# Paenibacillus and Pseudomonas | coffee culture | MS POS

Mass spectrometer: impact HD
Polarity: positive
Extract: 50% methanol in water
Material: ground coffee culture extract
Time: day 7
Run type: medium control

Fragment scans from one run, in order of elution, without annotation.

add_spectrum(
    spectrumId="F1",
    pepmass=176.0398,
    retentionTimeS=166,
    peak_list=[(80.9845, 109), (103.0102, 89), (104.0055, 65), (105.0131, 54), (105.0252, 71), (108.0020, 56), (117.0173, 97), (118.0243, 173), (119.0087, 67), (120.0405, 155), (120.9999, 129), (122.0201, 91), (130.0268, 199), (131.0322, 128), (132.0417, 161), (133.0150, 446), (133.0384, 71), (134.0214, 263), (135.0293, 97), (135.0550, 55), (144.0433, 72), (145.0407, 193), (146.0250, 732), (146.0578, 128), (147.0315, 383), (147.0553, 96), (148.0401, 386), (158.0276, 56), (159.0348, 68), (159.0580, 181), (160.0428, 116), (160.0663, 478), (161.0126, 54), (161.0525, 128), (174.0607, 137), (176.0397, 1000)]
)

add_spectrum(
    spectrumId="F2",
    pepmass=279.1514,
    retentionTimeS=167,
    peak_list=[(80.9848, 247), (95.9991, 223), (108.0018, 362), (120.0409, 1000), (122.0219, 271), (127.0494, 212), (136.0384, 172), (144.9922, 200), (148.0405, 264), (150.0203, 628), (150.0569, 229), (151.0461, 162), (152.0348, 169), (159.0535, 186), (160.0431, 236), (162.0573, 217), (164.0376, 224), (164.0741, 161), (166.0542, 177), (176.0408, 217), (177.0246, 240), (186.0643, 197), (189.0516, 164), (190.0572, 240), (204.0751, 190), (216.0791, 167), (218.0572, 194), (218.0932, 179), (221.0567, 457), (232.0746, 167), (232.1118, 215), (260.1093, 254), (277.1078, 268), (277.1391, 366), (277.1745, 194), (279.1534, 203)]
)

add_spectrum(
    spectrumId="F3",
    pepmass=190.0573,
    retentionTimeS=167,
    peak_list=[(91.0071, 64), (95.0044, 48), (108.0017, 85), (117.0170, 50), (118.0244, 165), (119.0320, 91), (122.0203, 157), (125.0078, 96), (130.0268, 49), (132.0072, 46), (132.0412, 62), (133.0155, 57), (133.0377, 73), (134.0224, 73), (135.0435, 75), (143.0343, 56), (144.0452, 165), (145.0472, 81), (146.0243, 190), (146.0579, 51), (147.0325, 1000), (148.0406, 251), (149.0454, 53), (159.0351, 53), (159.0596, 46), (160.0424, 102), (161.0480, 73), (162.0243, 68), (162.0584, 115), (164.0373, 52), (172.0457, 114), (174.0261, 46), (177.0304, 65), (188.0422, 140), (188.0784, 192), (190.0574, 495)]
)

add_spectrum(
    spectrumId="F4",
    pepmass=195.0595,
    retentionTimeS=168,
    peak_list=[(83.0118, 64), (91.0070, 26), (95.0037, 137), (107.0293, 35), (108.9977, 39), (110.0291, 217), (123.0030, 135), (136.0751, 55), (138.0294, 1000), (139.0318, 69), (149.0262, 24), (149.0726, 58), (163.0794, 35), (169.0442, 26), (177.0235, 20), (195.0603, 292)]
)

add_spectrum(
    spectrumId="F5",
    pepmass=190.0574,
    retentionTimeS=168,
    peak_list=[(91.0082, 71), (95.0037, 199), (95.9998, 66), (103.0108, 46), (107.0290, 43), (108.0015, 683), (109.0077, 120), (115.0127, 88), (117.0197, 47), (118.0244, 147), (119.0303, 62), (122.0201, 88), (125.0082, 53), (126.0156, 85), (130.0264, 57), (131.0348, 45), (132.0435, 51), (133.0146, 283), (134.0217, 93), (135.0436, 71), (143.0373, 45), (144.0449, 145), (145.0439, 59), (146.0242, 432), (146.0611, 46), (147.0327, 646), (148.0401, 318), (159.0350, 66), (160.0418, 126), (161.0481, 69), (162.0223, 51), (162.0594, 122), (172.0440, 96), (188.0412, 192), (188.0791, 165), (190.0579, 1000)]
)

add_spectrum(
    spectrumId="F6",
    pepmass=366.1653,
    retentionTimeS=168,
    peak_list=[(120.0397, 26), (136.0245, 1000), (137.0261, 76), (148.0267, 485), (149.0290, 35), (163.0060, 69), (190.0556, 20), (204.0979, 540), (205.1006, 64), (309.1163, 28), (364.1118, 26), (364.1658, 58), (366.1622, 128)]
)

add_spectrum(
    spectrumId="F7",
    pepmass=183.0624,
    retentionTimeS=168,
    peak_list=[(91.0083, 18), (94.0202, 11), (108.0005, 24), (108.0284, 13), (115.0129, 323), (116.0159, 26), (120.0372, 13), (121.0354, 50), (122.0436, 33), (124.0352, 13), (127.0009, 21), (129.0311, 30), (130.0282, 16), (133.0387, 40), (135.0550, 54), (136.0384, 23), (137.0699, 31), (139.0242, 16), (140.0139, 35), (141.0206, 29), (142.0285, 97), (143.0356, 15), (147.0568, 21), (148.0659, 41), (152.0360, 15), (154.0295, 18), (155.0351, 18), (156.0448, 30), (157.0417, 11), (163.0910, 89), (164.0934, 17), (166.9721, 14), (167.0295, 30), (168.0361, 115), (181.0459, 12), (183.0620, 1000)]
)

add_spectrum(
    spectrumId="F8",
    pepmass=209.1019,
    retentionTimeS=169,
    peak_list=[(70.0134, 138), (95.9993, 104), (98.0151, 130), (108.0017, 92), (114.0505, 129), (120.0393, 83), (122.0202, 114), (133.0381, 118), (135.0531, 202), (136.0607, 123), (137.0340, 124), (137.0697, 159), (138.0181, 102), (138.0910, 244), (145.0410, 146), (146.0263, 123), (146.0477, 138), (147.0312, 108), (147.0552, 160), (148.0395, 129), (148.0635, 93), (149.0376, 98), (149.0724, 462), (150.0196, 110), (150.0806, 333), (151.0513, 98), (154.0408, 99), (161.0742, 1000), (162.0573, 128), (162.0774, 90), (163.0901, 262), (173.0790, 83), (178.0560, 86), (190.0592, 81), (191.0889, 130), (195.0644, 190)]
)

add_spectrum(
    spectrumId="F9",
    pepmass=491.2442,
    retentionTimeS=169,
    peak_list=[(70.0132, 496), (86.0486, 410), (110.0287, 390), (116.0296, 287), (120.0405, 517), (129.0633, 182), (136.0380, 714), (137.0220, 297), (140.0337, 243), (156.0431, 276), (163.0094, 246), (183.1197, 548), (188.0410, 354), (189.0249, 227), (190.0578, 829), (195.0589, 244), (197.0998, 198), (201.0966, 255), (205.1092, 208), (211.1177, 546), (217.1089, 209), (233.1061, 765), (234.1059, 208), (244.0767, 191), (245.1061, 1000), (246.1061, 249), (247.0850, 294), (261.1022, 434), (263.1188, 887), (279.1160, 368), (297.0572, 195), (297.1063, 245), (471.1733, 198), (488.1911, 551), (488.2203, 490), (489.2217, 718)]
)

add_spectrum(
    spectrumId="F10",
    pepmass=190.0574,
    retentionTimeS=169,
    peak_list=[(80.0010, 36), (91.0085, 34), (95.0035, 344), (95.9994, 89), (108.0016, 448), (109.0091, 165), (115.0134, 29), (117.0271, 29), (118.0242, 63), (119.0292, 24), (120.0407, 24), (122.0191, 19), (126.0165, 38), (126.9880, 39), (130.0273, 34), (131.0346, 26), (132.0411, 24), (133.0144, 216), (134.0210, 54), (135.0420, 26), (144.0450, 94), (145.0400, 29), (146.0247, 459), (147.0319, 251), (148.0406, 216), (159.0335, 38), (160.0427, 72), (161.0481, 29), (162.0589, 76), (170.0294, 20), (172.0444, 31), (174.0847, 19), (175.0311, 24), (188.0423, 98), (188.0788, 48), (190.0577, 1000)]
)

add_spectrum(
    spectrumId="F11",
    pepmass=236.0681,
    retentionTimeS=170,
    peak_list=[(108.0016, 76), (109.0090, 38), (111.9973, 33), (118.0252, 32), (120.0042, 300), (120.0402, 35), (121.0106, 96), (122.0202, 168), (132.0052, 33), (133.0140, 215), (134.0215, 99), (134.0588, 36), (136.0380, 35), (144.0449, 99), (146.0247, 176), (147.0325, 427), (148.0044, 1000), (148.0406, 402), (149.0111, 333), (149.0453, 41), (150.0165, 36), (154.0314, 68), (160.0405, 81), (161.0411, 47), (162.0237, 40), (162.0588, 653), (163.0616, 71), (170.0297, 31), (172.0443, 267), (173.0489, 49), (176.0406, 42), (190.0576, 957), (191.0613, 113), (200.0426, 37), (234.0904, 43), (234.1252, 30)]
)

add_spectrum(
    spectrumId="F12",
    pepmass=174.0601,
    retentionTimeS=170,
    peak_list=[(80.0001, 62), (80.9843, 19), (91.0079, 18), (92.0027, 34), (93.0113, 159), (95.0037, 292), (96.0056, 17), (103.0094, 27), (104.0074, 24), (108.0036, 22), (110.9891, 48), (115.0139, 32), (117.0170, 156), (118.0231, 26), (128.0233, 20), (129.0318, 31), (130.0266, 584), (131.0337, 147), (132.0424, 163), (133.0141, 88), (133.0465, 18), (134.0221, 24), (144.0453, 86), (145.0403, 42), (146.0252, 50), (146.0599, 50), (147.0311, 25), (148.0397, 41), (156.0467, 31), (159.0350, 30), (159.0572, 38), (160.0430, 19), (160.0659, 85), (161.0501, 17), (172.0448, 58), (174.0604, 1000)]
)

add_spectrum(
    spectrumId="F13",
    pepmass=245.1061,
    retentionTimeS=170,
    peak_list=[(108.0016, 501), (118.0241, 226), (120.0404, 575), (122.0205, 267), (130.0265, 238), (132.0438, 486), (134.0215, 393), (136.0394, 446), (144.0449, 338), (146.0243, 706), (153.0322, 164), (154.0390, 1000), (159.0587, 863), (160.0432, 605), (162.0588, 286), (170.0287, 333), (172.0457, 223), (172.0804, 283), (173.0473, 223), (174.0603, 238), (186.0630, 175), (187.0607, 278), (188.0421, 980), (188.0781, 173), (189.0452, 195), (200.0438, 266), (200.0793, 356), (202.0589, 266), (214.0599, 172), (226.0625, 233), (228.0783, 282), (229.0496, 705), (229.0811, 164), (243.0911, 426), (243.1263, 388), (245.1073, 418)]
)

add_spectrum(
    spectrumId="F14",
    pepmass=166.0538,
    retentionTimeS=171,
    peak_list=[(79.0047, 104), (83.0116, 69), (91.0071, 69), (92.0001, 62), (103.0099, 133), (104.0051, 93), (105.0138, 119), (106.0231, 145), (107.0298, 420), (108.0379, 109), (109.0099, 99), (109.0322, 82), (110.0177, 327), (111.0144, 88), (115.0145, 65), (118.0249, 105), (120.0407, 343), (121.0398, 117), (122.0206, 107), (123.0269, 84), (130.0262, 98), (131.0349, 121), (133.0145, 899), (134.0207, 67), (136.0379, 140), (137.0341, 887), (138.0388, 141), (146.0240, 233), (147.0310, 272), (148.0406, 1000), (149.0467, 164), (151.0604, 97), (152.0600, 342), (164.0372, 113), (164.1118, 179), (166.0543, 234)]
)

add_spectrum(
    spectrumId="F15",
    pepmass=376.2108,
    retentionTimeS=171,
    peak_list=[(80.9837, 49), (84.0320, 49), (86.0487, 158), (110.0264, 51), (120.0405, 188), (121.0471, 97), (122.0198, 87), (136.0393, 77), (137.0242, 73), (148.0408, 109), (150.0185, 68), (150.0571, 54), (163.0069, 67), (164.0412, 52), (174.0624, 56), (176.0435, 62), (184.1040, 52), (190.0571, 81), (195.0613, 92), (197.0999, 68), (215.1120, 67), (216.0743, 53), (217.0714, 50), (226.0629, 51), (233.1414, 1000), (234.1437, 157), (235.1209, 281), (243.1127, 89), (279.1516, 110), (328.1415, 60), (356.1392, 76), (357.1371, 53), (358.1565, 50), (374.1507, 330), (374.1795, 251), (376.2075, 372)]
)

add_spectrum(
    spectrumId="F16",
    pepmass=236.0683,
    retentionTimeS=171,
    peak_list=[(108.0016, 128), (109.0095, 60), (111.9982, 64), (120.0044, 314), (120.0403, 61), (121.0100, 56), (122.0200, 225), (126.0167, 75), (132.0434, 62), (133.0145, 196), (134.0217, 118), (144.0445, 176), (146.0249, 195), (147.0331, 412), (148.0041, 1000), (148.0401, 298), (149.0111, 273), (150.0168, 65), (150.0560, 61), (154.0304, 80), (160.0417, 93), (161.0383, 87), (161.0724, 81), (162.0222, 81), (162.0586, 599), (163.0600, 76), (172.0446, 243), (174.0608, 67), (176.0414, 56), (178.0913, 67), (188.0415, 55), (190.0574, 766), (191.0617, 84), (191.0886, 64), (220.1081, 55), (234.0887, 113)]
)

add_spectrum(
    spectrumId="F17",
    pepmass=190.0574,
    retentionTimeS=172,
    peak_list=[(91.0074, 154), (95.0036, 277), (105.0264, 88), (107.0389, 90), (108.0014, 411), (109.0083, 141), (115.0127, 105), (117.0180, 93), (118.0255, 124), (130.0264, 137), (131.0331, 66), (132.0430, 95), (133.0147, 274), (133.0383, 83), (134.0209, 140), (134.0579, 77), (135.0424, 243), (136.0383, 79), (144.0449, 245), (145.0417, 89), (146.0244, 692), (146.0578, 65), (147.0323, 471), (148.0399, 281), (159.0360, 83), (160.0424, 215), (161.0509, 73), (162.0213, 66), (162.0591, 205), (164.0376, 362), (172.0453, 107), (173.0476, 70), (174.0623, 71), (188.0423, 127), (188.0775, 145), (190.0577, 1000)]
)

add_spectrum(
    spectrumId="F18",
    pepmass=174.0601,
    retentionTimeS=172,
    peak_list=[(80.0000, 53), (80.9848, 30), (91.0070, 31), (92.0034, 87), (93.0110, 138), (94.0175, 29), (95.0034, 261), (103.0102, 118), (106.0201, 27), (110.9904, 47), (117.0164, 147), (118.0241, 64), (120.0400, 40), (129.0292, 35), (130.0265, 701), (131.0145, 49), (131.0335, 224), (132.0416, 175), (133.0147, 110), (134.0225, 56), (143.0362, 26), (144.0447, 99), (145.0428, 86), (146.0243, 61), (146.0577, 98), (147.0320, 69), (148.0410, 57), (154.0291, 32), (156.0444, 38), (158.0255, 55), (159.0383, 28), (159.0601, 66), (160.0685, 142), (161.0503, 28), (172.0452, 63), (174.0606, 1000)]
)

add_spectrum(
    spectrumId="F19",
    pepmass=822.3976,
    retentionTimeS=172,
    peak_list=[(101.0270, 64), (110.0289, 277), (155.0589, 393), (156.0430, 252), (159.0580, 112), (240.0754, 176), (242.1266, 39), (257.1031, 49), (296.1349, 55), (324.1317, 135), (325.1189, 55), (340.1464, 49), (341.1566, 252), (342.1440, 197), (343.1462, 60), (351.1141, 41), (368.1448, 1000), (369.1448, 212), (370.1437, 39), (431.1932, 39), (453.2381, 147), (454.2458, 55), (455.2377, 43), (481.2357, 464), (482.2369, 109), (560.2440, 57), (667.3222, 167), (668.3247, 88), (776.3856, 60), (804.3843, 140), (805.3868, 77), (819.2809, 34), (819.3529, 52), (819.4148, 70), (820.3934, 169), (822.4039, 890)]
)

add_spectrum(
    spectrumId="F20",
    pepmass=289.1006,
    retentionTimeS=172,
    peak_list=[(108.0013, 183), (120.0410, 172), (122.0199, 198), (136.0375, 235), (146.0251, 149), (148.0399, 197), (150.0566, 147), (160.0405, 180), (164.0730, 151), (174.0611, 204), (176.0402, 226), (178.0575, 137), (186.0613, 179), (188.0423, 204), (188.0748, 161), (190.0574, 190), (200.0782, 175), (201.0794, 143), (202.0578, 192), (214.0607, 185), (216.0760, 196), (228.0756, 306), (229.0737, 1000), (230.0806, 581), (231.0884, 144), (232.0731, 182), (243.0901, 257), (244.0747, 204), (244.1100, 150), (270.0923, 242), (271.0906, 154), (272.1081, 277), (287.0890, 207), (287.1249, 536), (287.1568, 313), (289.1014, 445)]
)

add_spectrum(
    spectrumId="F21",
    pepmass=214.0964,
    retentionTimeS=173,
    peak_list=[(80.9845, 123), (103.0104, 127), (105.0265, 747), (108.0021, 393), (115.0125, 121), (120.0038, 196), (136.0374, 100), (143.0363, 112), (144.0441, 147), (145.0434, 177), (146.0237, 105), (146.0497, 126), (156.0452, 112), (160.0417, 161), (169.0451, 188), (170.0284, 136), (170.0535, 134), (171.0663, 101), (172.0446, 213), (173.0542, 225), (174.0523, 100), (183.0627, 158), (184.0472, 132), (186.0612, 196), (187.0639, 136), (188.0788, 113), (195.0640, 302), (197.0544, 192), (198.0625, 402), (199.0661, 127), (200.0787, 132), (201.0400, 114), (201.0857, 122), (212.0451, 348), (212.0805, 306), (214.0962, 1000)]
)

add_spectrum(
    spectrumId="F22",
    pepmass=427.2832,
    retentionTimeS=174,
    peak_list=[(70.0133, 307), (86.0479, 99), (98.0144, 55), (98.0518, 80), (120.0402, 77), (126.0161, 62), (136.0380, 68), (148.0403, 59), (156.0681, 63), (163.0060, 69), (169.1020, 360), (170.1201, 77), (183.1197, 1000), (184.1218, 120), (190.0580, 104), (195.0587, 78), (197.1010, 396), (197.1721, 50), (198.1037, 61), (204.0753, 74), (211.1185, 528), (212.1212, 53), (229.1300, 60), (231.1470, 339), (267.1295, 315), (296.1122, 51), (310.1968, 64), (328.2096, 441), (329.2128, 102), (408.1356, 56), (410.1582, 53), (424.1736, 74), (425.1669, 217), (425.1956, 181), (425.2419, 242), (427.2847, 123)]
)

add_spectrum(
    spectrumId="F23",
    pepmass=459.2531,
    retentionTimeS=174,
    peak_list=[(70.0135, 182), (72.0296, 36), (86.0485, 58), (98.0153, 100), (98.0510, 52), (110.0296, 51), (120.0405, 44), (126.0156, 125), (136.0380, 40), (149.0724, 33), (163.0065, 56), (166.0556, 33), (166.0904, 30), (167.0860, 32), (169.1020, 285), (170.1034, 42), (190.0584, 64), (191.0623, 29), (195.0598, 38), (195.0852, 43), (197.1010, 217), (198.1019, 41), (204.0770, 33), (211.1161, 27), (214.0797, 38), (217.0638, 47), (263.1189, 1000), (264.1235, 169), (281.1443, 32), (327.1552, 36), (360.1796, 669), (361.1831, 169), (440.1698, 27), (456.2005, 139), (457.1611, 74), (457.2099, 136)]
)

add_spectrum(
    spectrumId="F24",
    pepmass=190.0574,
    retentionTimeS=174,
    peak_list=[(80.0004, 137), (91.0072, 107), (95.0042, 85), (108.0017, 300), (109.0093, 84), (117.0161, 90), (118.0220, 89), (120.0041, 80), (122.0197, 93), (130.0274, 112), (131.0338, 70), (132.0418, 88), (133.0142, 395), (134.0211, 128), (135.0424, 102), (142.0287, 66), (143.0370, 68), (144.0449, 179), (145.0470, 67), (146.0249, 554), (147.0318, 398), (148.0406, 370), (149.0458, 84), (159.0372, 76), (159.0587, 76), (160.0429, 217), (161.0490, 111), (162.0213, 67), (162.0586, 362), (164.0374, 109), (172.0446, 260), (173.0518, 86), (174.0599, 114), (188.0416, 100), (188.0784, 196), (190.0573, 1000)]
)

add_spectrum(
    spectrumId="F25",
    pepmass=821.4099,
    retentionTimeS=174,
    peak_list=[(101.0267, 100), (110.0284, 481), (120.0408, 83), (132.0642, 85), (155.0584, 625), (156.0430, 571), (159.0580, 324), (163.0059, 99), (197.0994, 98), (237.1351, 84), (240.0747, 280), (324.1297, 177), (325.1267, 105), (340.1005, 88), (341.1579, 287), (342.1431, 369), (368.1436, 688), (369.1302, 757), (370.1367, 176), (431.1961, 98), (453.2387, 94), (454.2370, 171), (481.2341, 359), (482.2198, 410), (483.2217, 86), (560.2400, 148), (668.3101, 172), (777.3748, 98), (804.3822, 154), (805.3809, 171), (806.3840, 89), (818.2776, 87), (818.3885, 256), (819.3626, 204), (819.4130, 238), (821.4068, 1000)]
)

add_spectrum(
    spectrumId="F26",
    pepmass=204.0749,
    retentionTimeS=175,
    peak_list=[(94.0197, 119), (95.0044, 194), (115.0138, 113), (117.0173, 104), (122.0204, 636), (123.0271, 185), (130.0270, 137), (132.0417, 134), (133.0155, 95), (133.0367, 118), (134.0224, 212), (136.0382, 359), (144.0438, 129), (145.0353, 87), (146.0240, 263), (147.0305, 193), (147.0559, 103), (148.0388, 151), (158.0261, 196), (158.0625, 95), (159.0365, 105), (160.0424, 846), (161.0496, 336), (162.0582, 129), (163.0319, 95), (174.0593, 193), (175.0627, 168), (176.0394, 208), (176.0759, 137), (178.0555, 366), (186.0616, 91), (187.0676, 146), (188.0411, 206), (202.0600, 160), (202.0958, 224), (204.0744, 1000)]
)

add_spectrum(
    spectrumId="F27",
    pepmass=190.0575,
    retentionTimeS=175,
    peak_list=[(80.0000, 85), (95.0041, 117), (105.0266, 68), (107.0289, 60), (108.0018, 301), (109.0094, 78), (111.9975, 64), (117.0198, 74), (120.0040, 89), (130.0270, 72), (131.0350, 68), (132.0428, 69), (133.0146, 347), (134.0209, 91), (141.0218, 74), (142.0300, 58), (144.0447, 147), (146.0243, 519), (146.0543, 57), (147.0326, 446), (147.0570, 72), (148.0401, 219), (158.0263, 88), (159.0351, 148), (160.0433, 253), (161.0447, 70), (162.0235, 76), (162.0584, 291), (164.0391, 63), (170.0288, 140), (172.0439, 201), (174.0582, 80), (174.0822, 56), (188.0415, 117), (188.0792, 93), (190.0579, 1000)]
)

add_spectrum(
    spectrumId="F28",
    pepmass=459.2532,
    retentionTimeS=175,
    peak_list=[(70.0133, 222), (86.0484, 65), (98.0149, 69), (98.0519, 47), (100.0680, 46), (110.0268, 50), (120.0404, 77), (126.0157, 135), (136.0373, 58), (150.0567, 54), (163.0074, 52), (166.0547, 74), (169.1022, 286), (176.0412, 57), (178.0553, 63), (186.0838, 52), (188.0407, 44), (190.0578, 57), (192.0737, 46), (195.0592, 69), (195.0856, 87), (197.1013, 191), (200.0448, 41), (204.0760, 41), (207.0858, 41), (246.0885, 43), (263.1193, 1000), (264.1220, 166), (360.1805, 667), (361.1829, 164), (439.1892, 45), (440.1613, 67), (442.1801, 61), (456.2000, 181), (457.1940, 210), (459.2498, 90)]
)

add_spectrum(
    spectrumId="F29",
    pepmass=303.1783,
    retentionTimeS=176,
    peak_list=[(80.9847, 191), (86.0486, 185), (105.0265, 293), (108.0022, 190), (116.0288, 192), (119.0457, 223), (131.0480, 256), (137.0227, 219), (146.0614, 659), (148.0399, 237), (151.0493, 182), (152.0363, 207), (158.0833, 329), (174.0604, 215), (176.0407, 180), (183.0844, 217), (188.0423, 270), (192.0734, 716), (200.0793, 216), (202.0587, 208), (211.1216, 433), (214.0613, 193), (216.0764, 192), (230.0931, 194), (231.1624, 334), (242.0927, 200), (244.0768, 225), (256.0762, 201), (258.0916, 238), (277.1721, 199), (284.1093, 237), (285.1672, 190), (286.0884, 208), (286.1270, 188), (301.1084, 385), (301.1404, 1000)]
)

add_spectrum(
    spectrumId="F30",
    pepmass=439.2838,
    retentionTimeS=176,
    peak_list=[(70.0134, 173), (80.9843, 81), (86.0487, 223), (96.0000, 65), (98.0143, 77), (110.0292, 96), (120.0407, 216), (126.0158, 95), (136.0384, 83), (137.0247, 60), (146.0244, 56), (149.0724, 61), (155.1202, 93), (167.1226, 62), (176.0388, 63), (178.0556, 73), (183.1199, 246), (188.0435, 59), (190.0586, 54), (195.0605, 54), (195.0849, 61), (197.1011, 51), (204.0743, 62), (211.1178, 251), (228.0771, 52), (229.1316, 1000), (230.1358, 161), (281.1422, 54), (326.1935, 678), (327.1949, 133), (420.1382, 75), (420.1722, 53), (422.1527, 81), (436.1732, 116), (437.1689, 279), (437.1957, 244)]
)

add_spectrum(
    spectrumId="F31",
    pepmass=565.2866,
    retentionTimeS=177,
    peak_list=[(86.0488, 31), (110.0290, 1000), (111.0318, 51), (130.0262, 38), (132.0431, 36), (138.0289, 30), (155.0590, 576), (156.0436, 143), (159.0587, 927), (160.0617, 96), (166.0291, 24), (187.0583, 63), (197.1008, 79), (222.0779, 28), (224.0940, 35), (225.1003, 23), (234.0796, 28), (279.1065, 57), (296.1335, 100), (306.1183, 26), (307.1026, 34), (324.1304, 118), (325.1290, 28), (341.1588, 84), (342.1489, 33), (391.1991, 28), (411.1948, 29), (419.1952, 23), (520.2637, 234), (521.2675, 83), (548.2607, 95), (549.2638, 42), (562.2507, 31), (563.2352, 41), (563.3159, 30), (565.2862, 554)]
)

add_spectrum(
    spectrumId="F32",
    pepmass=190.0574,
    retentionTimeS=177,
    peak_list=[(88.9913, 101), (91.0062, 90), (95.0036, 143), (108.0018, 276), (115.0129, 120), (116.0092, 242), (117.0167, 144), (118.0240, 151), (130.0276, 109), (132.0414, 122), (133.0142, 259), (133.0385, 154), (134.0224, 228), (144.0093, 198), (144.0447, 293), (146.0248, 464), (147.0326, 453), (148.0399, 285), (149.0118, 109), (150.0211, 134), (159.0341, 105), (159.0585, 162), (160.0419, 394), (161.0505, 135), (162.0215, 281), (162.0579, 246), (170.0285, 97), (172.0445, 86), (173.0526, 144), (173.0794, 141), (174.0566, 127), (174.0836, 173), (177.0108, 111), (188.0423, 327), (188.0782, 172), (190.0581, 1000)]
)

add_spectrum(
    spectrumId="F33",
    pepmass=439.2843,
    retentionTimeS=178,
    peak_list=[(70.0130, 198), (80.9841, 85), (86.0482, 256), (98.0144, 103), (120.0405, 268), (126.0160, 118), (126.0889, 82), (136.0372, 145), (137.0232, 86), (150.0571, 94), (155.1200, 161), (156.0413, 72), (162.0590, 66), (166.0534, 96), (167.1223, 172), (174.0617, 81), (176.0397, 100), (179.0526, 69), (183.1190, 298), (184.1221, 67), (190.0589, 88), (199.1541, 72), (204.0756, 65), (211.1184, 430), (216.0770, 73), (217.0706, 73), (229.1305, 1000), (230.1341, 135), (326.1927, 701), (327.1965, 142), (394.1581, 76), (420.1640, 89), (421.1707, 66), (436.1788, 120), (437.1704, 389), (437.2003, 290)]
)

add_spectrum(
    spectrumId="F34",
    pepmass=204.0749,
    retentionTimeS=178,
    peak_list=[(115.0128, 95), (117.0182, 132), (122.0199, 317), (123.0267, 122), (132.0419, 370), (133.0160, 199), (133.0397, 191), (134.0231, 219), (135.0406, 96), (136.0390, 302), (139.0240, 97), (144.0441, 145), (145.0415, 119), (146.0251, 311), (147.0300, 213), (148.0391, 155), (158.0260, 96), (158.0627, 146), (159.0349, 143), (159.0600, 142), (160.0429, 792), (161.0504, 1000), (162.0242, 142), (162.0558, 327), (172.0450, 104), (174.0595, 224), (175.0629, 124), (176.0395, 172), (176.0757, 126), (178.0574, 98), (187.0705, 156), (188.0418, 196), (189.0473, 103), (202.0589, 199), (202.0944, 304), (204.0750, 634)]
)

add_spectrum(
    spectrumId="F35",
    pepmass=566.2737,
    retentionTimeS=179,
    peak_list=[(86.0489, 27), (110.0291, 875), (111.0320, 55), (130.0271, 45), (132.0427, 44), (155.0591, 368), (156.0434, 880), (157.0462, 71), (159.0586, 1000), (160.0620, 112), (170.0289, 34), (187.0580, 68), (197.1009, 88), (224.0932, 22), (225.0996, 24), (279.1063, 39), (296.1337, 71), (307.1049, 25), (324.1307, 92), (325.1160, 99), (341.1580, 42), (342.1436, 109), (391.1994, 20), (411.1942, 23), (520.2639, 132), (521.2671, 45), (548.2581, 57), (549.2615, 22), (564.2275, 29), (564.2606, 28), (566.2736, 343)]
)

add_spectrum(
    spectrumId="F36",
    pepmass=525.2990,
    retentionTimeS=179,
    peak_list=[(86.0496, 265), (95.9986, 42), (110.0289, 1000), (111.0325, 60), (120.0415, 55), (138.0277, 57), (152.0731, 43), (156.0426, 63), (158.0848, 119), (163.0074, 39), (166.0290, 62), (166.0568, 38), (170.0865, 38), (172.1015, 60), (181.0786, 67), (186.0827, 47), (209.0775, 156), (211.1187, 40), (214.0831, 71), (227.0898, 807), (228.0929, 96), (234.0979, 55), (235.1154, 37), (251.1254, 77), (265.1351, 54), (329.1622, 39), (334.0953, 76), (340.1847, 40), (366.1276, 50), (436.2500, 74), (522.1751, 160), (522.2094, 157), (522.2991, 95), (523.2147, 175), (523.2938, 83), (525.2970, 271)]
)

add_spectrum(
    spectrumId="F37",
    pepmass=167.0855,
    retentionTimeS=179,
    peak_list=[(80.9944, 55), (83.0108, 48), (91.0084, 38), (93.0241, 52), (95.0152, 92), (95.9974, 43), (97.0323, 81), (103.0097, 39), (109.0091, 162), (109.0336, 305), (110.0164, 79), (115.0129, 67), (120.0403, 52), (121.0379, 53), (122.0199, 53), (122.0440, 39), (123.0124, 76), (123.0506, 85), (125.0311, 87), (133.0143, 282), (133.0370, 60), (134.0157, 51), (136.0375, 50), (137.0343, 1000), (138.0422, 577), (139.0029, 75), (139.0439, 44), (147.0301, 81), (148.0400, 231), (149.0447, 48), (149.0713, 71), (151.0257, 38), (151.0511, 83), (152.0612, 403), (165.0736, 46), (167.0850, 186)]
)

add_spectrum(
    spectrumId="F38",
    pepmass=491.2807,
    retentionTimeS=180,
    peak_list=[(70.0128, 268), (80.9855, 171), (86.0489, 243), (98.0519, 157), (110.0282, 351), (120.0399, 233), (136.0383, 570), (137.0217, 198), (147.0090, 660), (166.0553, 205), (169.1030, 267), (180.0727, 213), (186.0855, 162), (195.0591, 220), (197.1010, 221), (205.1063, 173), (213.0659, 271), (233.1051, 1000), (233.1414, 252), (234.1049, 171), (257.1068, 186), (261.1034, 513), (293.1372, 639), (295.1475, 459), (299.1233, 432), (311.1494, 419), (316.1059, 165), (317.1298, 187), (329.1619, 703), (330.1648, 268), (392.2086, 448), (472.1633, 159), (488.2130, 413), (489.2033, 700), (489.3112, 211), (491.2762, 279)]
)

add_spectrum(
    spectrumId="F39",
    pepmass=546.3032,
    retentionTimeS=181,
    peak_list=[(70.0120, 11), (72.0295, 12), (80.9844, 8), (84.0328, 23), (86.0482, 17), (110.0281, 17), (120.0403, 17), (147.0088, 28), (147.0797, 9), (161.0262, 9), (163.0065, 16), (177.0258, 9), (183.1206, 10), (187.0729, 9), (190.0601, 9), (191.0472, 9), (195.0594, 51), (196.0658, 11), (211.1175, 12), (253.1011, 10), (263.1198, 10), (277.1419, 10), (286.0887, 9), (295.1535, 23), (312.1049, 10), (313.1658, 45), (314.1681, 13), (366.2311, 290), (367.2339, 80), (384.2426, 228), (385.2465, 56), (530.2067, 9), (543.2603, 29), (544.2139, 55), (544.2545, 44), (546.3046, 1000)]
)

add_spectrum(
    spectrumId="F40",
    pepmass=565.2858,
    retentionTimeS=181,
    peak_list=[(86.0489, 66), (110.0289, 879), (111.0318, 60), (120.0408, 32), (130.0271, 37), (132.0425, 44), (138.0290, 33), (155.0591, 413), (156.0436, 841), (157.0458, 67), (159.0587, 1000), (160.0620, 131), (163.0071, 41), (170.0293, 43), (181.1404, 61), (187.0583, 68), (197.1015, 95), (198.0976, 35), (225.1354, 57), (226.0949, 51), (279.1077, 50), (289.1010, 42), (296.1347, 78), (313.1637, 37), (324.1289, 92), (325.1163, 96), (341.1590, 47), (342.1430, 101), (520.2650, 176), (521.2682, 52), (548.2600, 72), (562.2401, 77), (562.3023, 66), (563.2462, 111), (563.3079, 85), (565.2861, 394)]
)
